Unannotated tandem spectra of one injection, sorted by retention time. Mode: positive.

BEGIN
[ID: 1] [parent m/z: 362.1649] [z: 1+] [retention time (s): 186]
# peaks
(67.0546 40)
(81.0701 66)
(93.0701 58)
(95.0857 76)
(97.0650 52)
(105.0702 39)
(107.0858 64)
(109.1015 78)
(119.0860 44)
(121.0652 41)
(121.1016 46)
(123.0809 55)
(123.1172 39)
(125.0602 43)
(126.0224 63)
(131.0862 41)
(133.1017 45)
(139.0759 46)
(145.1017 39)
(147.1174 41)
(148.0761 48)
(151.0758 42)
(156.1021 100)
(166.0866 73)
(175.1123 53)
(191.1437 49)
(219.1384 52)
(221.1539 37)
(233.1322 51)
(265.1590 93)
(273.1851 39)
(281.1541 60)
(291.1959 74)
(299.1646 55)
(301.1550 38)
(346.1857 46)
END

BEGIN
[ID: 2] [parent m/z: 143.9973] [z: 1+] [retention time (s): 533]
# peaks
(56.9654 13)
(70.0130 16)
(79.0182 100)
(81.0146 6)
(84.9599 59)
(88.0233 48)
(102.9705 12)
(120.0241 5)
(120.9813 5)
(121.9666 20)
(122.0197 11)
END

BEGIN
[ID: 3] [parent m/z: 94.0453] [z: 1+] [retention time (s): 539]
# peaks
(62.0243 5)
(67.0547 9)
(71.0295 100)
(72.0283 18)
(80.0347 24)
END

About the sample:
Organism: Mus musculus
Mass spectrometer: Q-Exactive
Genotype: Apoe knockout
Material: feces
Project: ApoEKO IHC mousegut
MassIVE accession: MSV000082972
